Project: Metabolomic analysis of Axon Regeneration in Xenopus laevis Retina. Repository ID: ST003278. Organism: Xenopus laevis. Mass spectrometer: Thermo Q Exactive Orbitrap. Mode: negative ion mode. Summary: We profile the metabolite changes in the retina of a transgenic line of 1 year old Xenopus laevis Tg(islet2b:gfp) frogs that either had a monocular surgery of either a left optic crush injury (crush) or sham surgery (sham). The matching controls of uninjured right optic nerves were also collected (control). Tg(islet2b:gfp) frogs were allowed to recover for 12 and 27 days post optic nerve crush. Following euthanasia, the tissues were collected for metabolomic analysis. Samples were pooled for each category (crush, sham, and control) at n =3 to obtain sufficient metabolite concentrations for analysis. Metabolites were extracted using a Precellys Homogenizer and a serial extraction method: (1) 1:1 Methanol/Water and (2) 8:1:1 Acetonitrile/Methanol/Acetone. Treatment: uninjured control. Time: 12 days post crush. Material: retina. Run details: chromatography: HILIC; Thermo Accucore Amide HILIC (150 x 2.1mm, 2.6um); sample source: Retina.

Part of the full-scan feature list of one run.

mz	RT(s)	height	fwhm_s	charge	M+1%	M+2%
172.9404	165	6.4e3	6	-	-	-
289.0680	165	6.3e3	10	-	-	-
131.0339	165	5.7e3	4	-	-	-
110.9746	165	5.6e3	8	-	-	-
452.9232	165	5.4e3	8	-	-	-
258.9160	165	5.4e3	8	-	-	-
171.8702	165	5.3e3	7	-	-	-
157.8622	165	5.2e3	7	-	-	-
150.9406	165	5.1e3	7	-	-	-
104.9527	165	4.8e3	15	-	-	-
121.9430	165	4.5e3	5	-	-	-
258.8190	165	3.6e3	12	-	-	-
279.0391	165	3.6e3	9	-	-	-
140.9118	165	3.4e3	7	-	-	-
192.0508	165	3.2e3	6	-	-	-
144.9908	168	4.4e4	6	-	-	-
107.9926	168	2.9e4	5	-	-	-
189.8575	169	3.8e4	9	-	-	-
194.9881	169	3.5e4	4	-	-	-
135.9700	169	3.3e4	7	-	-	-
172.1087	169	6.7e3	5	-	-	-
208.7861	169	6.1e3	4	-	-	-
174.0876	169	6.1e3	5	-	-	-
172.0648	169	4.8e3	4	-	-	-
323.0137	169	4.6e3	5	-	-	-
226.9781	169	4.1e3	28	-	-	-
195.8168	169	3.9e3	13	-	-	-
117.0546	169	3.8e3	12	-	-	-
139.0009	171	3.5e4	7	-	-	-
172.0275	171	4.1e3	13	-	-	-
165.8357	171	3.1e3	9	-	-	-
144.9908	174	4.5e4	5	-	-	-
137.0080	174	6.5e3	4	-	-	-
130.9914	174	5.9e3	22	-	-	-
112.9823	175	1.6e4	10	-	-	-
107.9926	177	5.6e4	7	-	-	-
197.8013	177	1.0e4	7	-	-	-
186.0013	178	5.3e4	5	-	-	-
344.9791	178	3.3e4	72	-	-	-
157.8711	178	2.4e4	6	-	-	-
262.9760	178	1.8e4	51	-	-	-
162.9020	178	1.3e4	10	-	-	-
195.8055	178	1.2e4	8	-	-	-
209.0613	178	7.6e3	6	-	-	-
172.0641	178	7.6e3	12	-	-	-
172.1474	178	6.8e3	8	-	-	-
126.9039	178	6.6e3	9	-	-	-
182.0394	178	5.6e3	8	-	-	-
172.1120	178	5.5e3	5	-	-	-
84.9893	178	5.1e3	21	-	-	-
144.0558	178	5.0e3	15	-	-	-
536.0650	178	4.0e3	7	-	-	-
131.9892	178	4.0e3	21	-	-	-
191.9293	178	3.6e3	4	-	-	-
194.9880	179	3.3e4	10	-	-	-
138.8591	179	1.9e4	5	-	-	-
118.0035	179	1.3e4	9	-	-	-
136.9088	179	1.2e4	8	-	-	-
312.9730	179	1.2e4	71	-	-	-
222.8110	179	1.0e4	7	-	-	-
362.9698	179	9.5e3	71	-	-	-
160.8383	179	5.5e3	13	-	-	-
518.0745	179	5.3e3	6	-	-	-
172.0623	179	5.2e3	4	-	-	-
87.7188	179	4.7e3	7	-	-	-
150.0022	179	3.5e3	13	-	-	-
291.1100	179	3.3e3	8	-	-	-
209.0676	180	6.6e4	7	-	-	-
386.0748	180	5.7e4	6	1	19	-
336.0780	180	4.8e4	7	-	-	-
139.0009	180	4.8e4	5	-	-	-
129.9747	180	4.3e4	5	-	-	-
248.9605	180	4.2e4	6	-	-	-
209.8333	180	4.1e4	5	-	-	-
178.8148	180	4.1e4	6	-	-	-
218.8167	180	3.4e4	7	-	-	-
178.9766	180	3.3e4	20	-	-	-
158.8458	180	3.0e4	6	-	-	-
168.9886	180	3.0e4	27	-	-	-
418.0810	180	2.9e4	6	1	16	-
171.0071	180	2.9e4	8	-	-	-
164.0039	180	2.7e4	7	-	-	-
259.0011	180	2.6e4	38	-	-	-
298.9431	180	2.6e4	6	-	-	-
231.9314	180	2.5e4	5	-	-	-
316.9480	180	2.2e4	7	-	-	-
294.9822	180	1.9e4	86	-	-	-
105.9592	180	1.9e4	6	-	-	-
153.9912	180	1.9e4	6	-	-	-
298.0965	180	1.9e4	7	-	-	-
146.9650	180	1.8e4	5	-	-	-
252.0142	180	1.8e4	5	-	-	-
352.0728	180	1.8e4	6	-	-	-
325.1845	180	1.6e4	6	1	16	-
250.1115	180	1.5e4	8	-	-	-
270.0653	180	1.4e4	6	-	-	-
311.1689	180	1.4e4	7	-	-	-
263.1151	180	1.4e4	8	-	-	-
594.3225	180	1.3e4	5	-	-	-
254.0122	180	1.3e4	7	-	-	-
